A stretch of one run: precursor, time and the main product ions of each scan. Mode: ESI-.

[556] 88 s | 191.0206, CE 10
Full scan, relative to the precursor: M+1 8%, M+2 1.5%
{85.0301, 100%}
{191.0183, 97%}

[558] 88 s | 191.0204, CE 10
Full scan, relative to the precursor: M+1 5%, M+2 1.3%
{85.8817, 30%}
{111.0091, 100%}
{112.0140, 60%}
{137.8664, 17%}
{157.1497, 29%}
{183.8234, 17%}

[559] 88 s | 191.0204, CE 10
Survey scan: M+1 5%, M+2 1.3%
{71.3525, 67%}
{102.9479, 100%}
{111.0064, 58%}

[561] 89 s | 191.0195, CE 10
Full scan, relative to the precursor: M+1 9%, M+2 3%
{78.1400, 20%}
{101.8582, 20%}
{119.7485, 47%}
{162.5195, 100%}
{179.6735, 34%}

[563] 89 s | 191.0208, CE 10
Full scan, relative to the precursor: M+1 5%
{76.9710, 47%}
{102.9509, 23%}
{111.0080, 100%}
{132.9671, 15%}
{145.9731, 15%}
{155.0140, 30%}

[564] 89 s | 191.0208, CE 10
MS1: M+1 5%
{146.9007, 100%}

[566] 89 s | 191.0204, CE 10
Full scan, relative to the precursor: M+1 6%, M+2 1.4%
{55.0411, 15%}
{58.9616, 19%}
{107.0750, 20%}
{111.0093, 100%}
{126.8735, 76%}
{149.9871, 19%}
{155.9118, 17%}
{162.8913, 40%}
{174.8997, 30%}

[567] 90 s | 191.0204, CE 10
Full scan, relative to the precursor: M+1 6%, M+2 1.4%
{191.0201, 100%}

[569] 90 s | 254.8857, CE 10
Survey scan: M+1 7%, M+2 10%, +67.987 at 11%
{67.9424, 40%}
{68.9509, 42%}
{96.9674, 54%}
{131.9201, 100%}
{132.0683, 45%}
{147.0930, 83%}
{149.9070, 40%}
{165.9034, 34%}
{254.8871, 53%}

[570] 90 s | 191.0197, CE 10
{111.0129, 100%}
{143.8753, 30%}
{144.1387, 46%}
{150.9166, 76%}

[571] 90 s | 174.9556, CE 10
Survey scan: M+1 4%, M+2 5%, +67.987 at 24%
{130.9629, 100%}
{174.9574, 42%}

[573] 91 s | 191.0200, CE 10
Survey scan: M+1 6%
{108.9983, 24%}
{111.0061, 43%}
{144.0647, 100%}
{191.0173, 83%}

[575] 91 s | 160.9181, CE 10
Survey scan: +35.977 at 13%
{51.1656, 30%}
{52.3881, 58%}
{52.7036, 55%}
{52.9225, 15%}
{55.8596, 21%}
{60.6692, 29%}
{60.6798, 34%}
{63.5716, 35%}
{78.9585, 32%}
{86.3912, 31%}
{91.6848, 28%}
{126.4959, 100%}
{136.9731, 55%}

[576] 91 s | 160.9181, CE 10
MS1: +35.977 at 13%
{143.8862, 100%}

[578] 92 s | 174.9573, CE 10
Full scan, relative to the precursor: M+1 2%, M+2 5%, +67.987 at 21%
{77.6803, 28%}
{93.4756, 40%}
{111.5739, 70%}
{120.5896, 21%}
{128.6663, 100%}
{128.9482, 48%}
{148.6359, 28%}

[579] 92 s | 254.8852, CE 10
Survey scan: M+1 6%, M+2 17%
{131.9151, 100%}
{158.8979, 44%}
{192.9800, 85%}
{195.9149, 71%}
{198.9155, 100%}

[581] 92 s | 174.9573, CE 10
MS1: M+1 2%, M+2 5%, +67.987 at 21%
{138.9271, 100%}

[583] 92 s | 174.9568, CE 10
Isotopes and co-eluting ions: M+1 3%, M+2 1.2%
{50.0654, 66%}
{86.9752, 38%}
{124.1559, 23%}
{148.0151, 100%}

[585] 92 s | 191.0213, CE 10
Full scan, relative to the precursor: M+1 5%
{116.9249, 100%}
{131.5714, 84%}

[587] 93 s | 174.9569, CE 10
{65.0824, 40%}
{120.0031, 100%}
{130.9661, 72%}
{134.9133, 77%}
{159.0595, 29%}

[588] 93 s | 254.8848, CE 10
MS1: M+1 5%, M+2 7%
{138.9435, 60%}
{149.0423, 40%}
{156.8932, 36%}
{156.9112, 55%}
{158.9361, 100%}
{186.8590, 83%}
{199.0057, 62%}

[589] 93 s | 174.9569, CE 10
{86.9765, 100%}
{134.0892, 27%}
{135.2307, 28%}

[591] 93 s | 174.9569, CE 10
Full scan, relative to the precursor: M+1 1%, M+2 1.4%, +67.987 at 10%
{71.0002, 91%}
{86.9739, 34%}
{100.9496, 53%}
{107.0382, 49%}
{109.9212, 56%}
{125.9682, 66%}
{142.0367, 32%}
{149.0910, 42%}
{164.0831, 100%}

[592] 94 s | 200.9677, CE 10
{185.8875, 100%}
{186.2718, 93%}

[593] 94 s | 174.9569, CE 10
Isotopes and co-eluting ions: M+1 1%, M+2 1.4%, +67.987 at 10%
{130.9661, 100%}

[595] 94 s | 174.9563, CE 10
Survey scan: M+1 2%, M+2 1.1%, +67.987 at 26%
{76.3184, 45%}
{85.4923, 96%}
{87.9696, 38%}
{106.9026, 68%}
{130.9723, 100%}
{131.2702, 79%}
{158.5958, 30%}

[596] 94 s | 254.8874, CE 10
{137.9481, 42%}
{144.9215, 100%}
{170.8905, 57%}

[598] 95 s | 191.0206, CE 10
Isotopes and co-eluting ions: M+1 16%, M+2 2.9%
{95.0121, 66%}
{120.0993, 45%}
{124.1043, 93%}
{139.8935, 57%}
{147.8999, 18%}
{150.8982, 31%}
{157.8792, 100%}
{182.9240, 52%}
{183.9355, 36%}
{184.9732, 37%}

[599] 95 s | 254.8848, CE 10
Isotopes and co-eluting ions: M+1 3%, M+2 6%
{144.9203, 32%}
{154.9031, 100%}
{182.8993, 26%}

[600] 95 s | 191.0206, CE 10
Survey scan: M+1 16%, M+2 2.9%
{111.0102, 100%}

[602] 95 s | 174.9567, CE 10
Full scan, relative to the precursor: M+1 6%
{51.4994, 22%}
{70.4127, 42%}
{75.2645, 20%}
{121.7387, 100%}
{130.9643, 43%}
{132.2365, 21%}
{139.4284, 56%}
{174.9570, 44%}

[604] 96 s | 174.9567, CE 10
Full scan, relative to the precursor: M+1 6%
{58.9824, 48%}
{146.9621, 100%}

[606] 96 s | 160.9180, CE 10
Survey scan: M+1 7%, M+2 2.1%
{53.2905, 45%}
{62.9030, 86%}
{67.6928, 100%}
{83.4201, 73%}
{86.9714, 84%}
{90.2283, 62%}
{108.5357, 41%}

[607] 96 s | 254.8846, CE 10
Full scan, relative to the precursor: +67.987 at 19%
{149.9073, 69%}
{182.8964, 52%}
{240.8703, 100%}

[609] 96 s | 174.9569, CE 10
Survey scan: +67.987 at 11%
{67.9466, 39%}
{70.0919, 67%}
{83.9184, 65%}
{140.9001, 100%}
{152.0359, 49%}

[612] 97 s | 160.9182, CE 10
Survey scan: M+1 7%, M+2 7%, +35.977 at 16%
{78.9629, 100%}

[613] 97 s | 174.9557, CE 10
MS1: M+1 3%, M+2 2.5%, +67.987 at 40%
{174.0742, 100%}

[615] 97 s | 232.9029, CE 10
{99.9694, 21%}
{128.0546, 47%}
{167.0118, 26%}
{168.8630, 41%}
{184.8870, 26%}
{198.1032, 89%}
{216.8619, 100%}
{217.0703, 30%}

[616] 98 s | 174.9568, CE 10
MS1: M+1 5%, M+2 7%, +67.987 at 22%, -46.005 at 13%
{92.0288, 100%}
{122.7416, 84%}

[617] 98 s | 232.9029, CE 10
{88.9372, 100%}
{115.6080, 51%}
{127.9042, 81%}
{166.2469, 52%}
{224.7688, 91%}

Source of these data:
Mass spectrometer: Waters SYNAPT G2-S
